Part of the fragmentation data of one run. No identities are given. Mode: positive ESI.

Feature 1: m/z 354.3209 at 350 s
```
(77.001,8)
(95.009,8)
(131.085,10)
(313.292,29)
(314.294,11)
(331.305,100)
(332.306,31)
(333.310,7)
(349.314,11)
(354.318,41)
```

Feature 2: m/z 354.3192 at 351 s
```
(75.019,6)
(131.084,7)
(147.079,9)
(313.293,26)
(314.293,13)
(331.304,100)
(332.300,11)
(349.313,5)
(352.166,4)
(354.321,43)
```

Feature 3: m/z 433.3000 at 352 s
```
(179.001,34)
(196.967,10)
(196.992,16)
(199.004,12)
(210.990,20)
(250.849,8)
(267.085,11)
(281.105,8)
(431.413,10)
(433.299,100)
```

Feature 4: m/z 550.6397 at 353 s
```
(191.900,2)
(215.008,3)
(269.155,7)
(381.118,4)
(482.899,2)
(519.554,4)
(526.942,3)
(527.415,4)
(547.373,5)
(550.632,100)
```

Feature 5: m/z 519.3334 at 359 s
```
(235.049,21)
(291.113,32)
(347.179,100)
(348.189,7)
(403.240,50)
(404.245,18)
(459.299,75)
(460.307,33)
(481.278,19)
(483.393,8)
```

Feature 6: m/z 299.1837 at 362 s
```
(141.127,8)
(177.106,11)
(186.132,7)
(233.902,9)
(246.916,6)
(251.936,9)
(253.913,11)
(261.898,8)
(297.207,7)
(299.179,100)
```

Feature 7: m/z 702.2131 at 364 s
```
(223.062,43)
(297.083,23)
(299.061,17)
(355.068,71)
(371.100,100)
(372.104,33)
(429.089,32)
(445.122,51)
(446.119,17)
(447.122,18)
```

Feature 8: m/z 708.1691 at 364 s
```
(358.070,8)
(359.068,7)
(365.137,7)
(371.101,10)
(372.105,9)
(374.092,7)
(430.092,8)
(431.088,15)
(447.120,6)
(708.175,100)
```

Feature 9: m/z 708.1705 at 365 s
```
(225.063,7)
(299.058,7)
(355.071,9)
(357.068,10)
(358.071,9)
(359.035,8)
(372.104,7)
(373.099,16)
(374.102,7)
(708.168,100)
```

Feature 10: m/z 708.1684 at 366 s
```
(225.060,21)
(356.067,20)
(373.108,18)
(374.105,15)
(431.100,18)
(448.114,17)
(456.031,15)
(689.448,15)
(701.049,14)
(708.171,100)
```

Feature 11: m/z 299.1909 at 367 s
```
(89.044,96)
(133.099,81)
(137.131,93)
(157.982,100)
(217.073,63)
(219.995,81)
(233.896,67)
(235.866,78)
(239.125,93)
(266.157,67)
```

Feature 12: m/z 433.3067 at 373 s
```
(178.999,10)
(196.974,19)
(210.986,10)
(213.002,11)
(228.998,10)
(267.092,11)
(281.123,11)
(346.150,11)
(431.263,12)
(433.305,100)
```

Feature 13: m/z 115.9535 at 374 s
```
(74.929,100)
(92.944,32)
(102.947,28)
(110.955,12)
```

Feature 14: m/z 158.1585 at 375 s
```
(81.065,26)
(115.958,100)
(116.023,23)
(116.966,24)
(117.953,83)
(133.973,26)
(148.962,17)
```

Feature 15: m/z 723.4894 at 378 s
```
(495.266,22)
(551.323,22)
(552.335,12)
(607.387,33)
(608.393,14)
(663.453,100)
(664.457,39)
(665.456,12)
(685.418,18)
(686.437,12)
```

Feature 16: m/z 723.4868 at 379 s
```
(495.270,25)
(551.325,27)
(552.330,15)
(607.394,41)
(608.379,9)
(663.454,100)
(664.455,48)
(665.458,8)
(685.431,27)
(686.437,8)
```

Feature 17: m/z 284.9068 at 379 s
```
(210.882,16)
(231.893,12)
(233.908,29)
(235.895,18)
(243.885,31)
(244.883,18)
(261.895,100)
(263.887,23)
(279.906,34)
(281.893,22)
```

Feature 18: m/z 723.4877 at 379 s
```
(495.268,21)
(551.330,35)
(552.332,12)
(607.387,44)
(608.391,17)
(663.454,100)
(664.455,39)
(665.465,10)
(685.439,30)
(686.442,10)
```

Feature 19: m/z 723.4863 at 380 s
```
(439.205,5)
(495.265,16)
(551.331,16)
(607.394,26)
(608.395,10)
(663.454,100)
(664.457,47)
(665.459,11)
(685.435,20)
(686.435,7)
```

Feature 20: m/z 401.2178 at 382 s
```
(264.029,11)
(352.679,100)
(352.896,11)
(353.178,30)
(353.675,31)
(358.995,13)
(377.993,15)
(389.714,12)
(390.201,16)
(399.301,18)
```

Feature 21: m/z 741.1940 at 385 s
```
(149.041,27)
(239.094,74)
(299.060,100)
(300.066,48)
(355.073,43)
(359.025,34)
(429.089,49)
(430.096,30)
(503.108,85)
(504.113,34)
```

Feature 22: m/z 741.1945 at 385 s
```
(239.094,27)
(299.061,100)
(300.061,29)
(355.073,27)
(359.028,20)
(415.037,26)
(429.087,41)
(430.089,25)
(503.111,64)
(504.108,30)
```

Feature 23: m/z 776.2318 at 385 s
```
(223.064,23)
(299.062,32)
(355.070,64)
(356.070,23)
(371.100,100)
(372.103,30)
(429.088,25)
(445.117,26)
(446.121,23)
(503.112,22)
```

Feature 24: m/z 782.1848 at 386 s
```
(299.059,48)
(300.060,31)
(355.067,46)
(357.069,37)
(371.100,52)
(372.102,40)
(373.105,59)
(431.089,29)
(447.123,33)
(782.187,100)
```

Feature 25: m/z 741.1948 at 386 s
```
(239.094,22)
(281.052,28)
(299.062,100)
(300.061,33)
(355.070,33)
(359.030,29)
(415.036,26)
(429.087,35)
(503.107,82)
(504.107,39)
```

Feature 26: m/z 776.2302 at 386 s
```
(223.066,26)
(299.064,26)
(355.071,100)
(359.027,31)
(371.101,96)
(372.102,39)
(373.101,29)
(429.088,35)
(445.117,41)
(446.120,21)
```

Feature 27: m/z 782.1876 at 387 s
```
(355.066,68)
(356.071,31)
(357.068,54)
(371.096,83)
(372.097,30)
(373.104,100)
(430.083,31)
(446.121,30)
(448.115,30)
(782.189,81)
```

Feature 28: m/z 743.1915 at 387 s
```
(221.081,26)
(281.050,46)
(299.064,100)
(300.063,32)
(341.015,24)
(355.069,32)
(359.029,31)
(429.086,63)
(503.105,42)
(504.106,35)
```

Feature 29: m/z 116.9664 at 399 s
```
(74.930,29)
(76.924,54)
(77.055,43)
(92.948,100)
(94.936,94)
(102.928,28)
(111.962,26)
(112.950,25)
```

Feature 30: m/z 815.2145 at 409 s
```
(239.095,31)
(281.047,16)
(299.062,59)
(300.061,13)
(355.070,100)
(356.072,37)
(357.065,25)
(415.040,18)
(429.089,17)
(503.111,16)
```

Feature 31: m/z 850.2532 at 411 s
```
(223.063,30)
(355.069,76)
(356.070,36)
(357.068,27)
(359.030,35)
(371.102,100)
(372.096,25)
(373.100,27)
(429.087,45)
(445.121,60)
```

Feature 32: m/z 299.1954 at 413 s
```
(87.033,86)
(133.080,68)
(137.098,68)
(150.133,46)
(213.886,46)
(239.148,65)
(257.122,49)
(261.225,37)
(282.902,44)
(283.181,100)
```

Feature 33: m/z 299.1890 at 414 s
```
(89.054,100)
(115.958,35)
(125.052,49)
(133.080,42)
(177.110,39)
(210.090,53)
(246.044,37)
(251.044,39)
(253.178,86)
(283.185,61)
```

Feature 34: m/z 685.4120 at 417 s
```
(209.069,8)
(337.108,8)
(457.195,13)
(513.260,24)
(514.273,8)
(569.315,56)
(570.328,18)
(571.326,9)
(625.382,100)
(626.386,31)
```

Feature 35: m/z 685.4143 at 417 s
```
(401.131,8)
(513.256,21)
(514.265,9)
(515.266,7)
(569.321,34)
(570.328,7)
(625.382,100)
(626.383,48)
(627.384,7)
(647.357,9)
```

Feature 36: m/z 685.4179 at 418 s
```
(177.006,7)
(337.108,11)
(401.137,16)
(457.197,13)
(513.259,21)
(569.326,38)
(570.319,12)
(625.385,100)
(626.388,53)
(627.389,17)
```

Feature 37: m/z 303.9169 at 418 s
```
(92.968,18)
(234.894,16)
(252.902,57)
(253.909,25)
(262.908,16)
(280.900,100)
(281.903,30)
(282.899,34)
(298.908,50)
(299.915,34)
```

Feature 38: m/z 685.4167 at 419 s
```
(337.108,11)
(513.257,16)
(514.261,9)
(568.863,5)
(569.318,35)
(570.332,6)
(625.384,100)
(626.383,51)
(627.393,8)
(639.992,6)
```

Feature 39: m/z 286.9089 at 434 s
```
(194.868,23)
(222.859,26)
(233.901,21)
(234.906,21)
(235.897,27)
(238.878,31)
(261.900,27)
(263.889,100)
(280.905,22)
(281.898,24)
```

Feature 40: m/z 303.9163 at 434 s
```
(234.898,38)
(252.902,63)
(253.901,32)
(262.891,69)
(279.904,33)
(280.899,100)
(282.897,51)
(298.906,70)
(299.901,29)
(300.898,29)
```

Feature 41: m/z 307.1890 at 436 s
```
(191.004,5)
(193.858,4)
(227.884,6)
(236.892,8)
(254.906,4)
(264.890,17)
(277.022,4)
(282.893,20)
(283.890,4)
(305.156,100)
```

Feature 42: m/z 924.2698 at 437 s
```
(297.079,27)
(355.069,95)
(356.071,29)
(357.071,23)
(371.098,100)
(372.103,42)
(429.089,38)
(430.085,25)
(445.120,75)
(446.119,25)
```

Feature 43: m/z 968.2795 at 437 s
```
(299.060,23)
(341.017,19)
(355.071,100)
(356.070,34)
(359.026,30)
(371.101,92)
(429.089,87)
(430.088,41)
(431.089,18)
(445.118,42)
```

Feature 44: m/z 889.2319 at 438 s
```
(225.043,31)
(239.094,34)
(299.058,73)
(355.072,100)
(356.070,29)
(359.028,46)
(369.120,27)
(429.089,82)
(430.093,49)
(431.094,25)
```

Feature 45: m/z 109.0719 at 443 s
```
(99.506,5)
(109.071,100)
```

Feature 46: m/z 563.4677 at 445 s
```
(209.117,41)
(237.113,56)
(282.278,81)
(293.174,40)
(299.307,24)
(309.326,21)
(310.312,100)
(327.338,24)
(507.405,24)
(563.467,37)
```

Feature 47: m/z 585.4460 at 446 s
```
(140.974,7)
(189.044,8)
(214.973,9)
(309.272,9)
(375.062,9)
(398.101,8)
(555.597,10)
(558.024,12)
(564.553,7)
(585.447,100)
```

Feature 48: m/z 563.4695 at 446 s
```
(209.115,27)
(237.112,36)
(281.293,13)
(282.279,100)
(283.285,11)
(299.306,8)
(310.310,69)
(311.310,14)
(507.410,8)
(563.464,20)
```

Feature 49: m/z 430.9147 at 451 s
```
(90.970,13)
(158.963,21)
(181.107,7)
(213.886,5)
(226.949,100)
(231.917,5)
(344.862,5)
(362.935,6)
```

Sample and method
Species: Homo sapiens
Instrument: maXis
Study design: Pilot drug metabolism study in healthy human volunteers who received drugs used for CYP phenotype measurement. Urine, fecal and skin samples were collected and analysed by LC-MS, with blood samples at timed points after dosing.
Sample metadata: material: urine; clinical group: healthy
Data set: DrugMetabolism
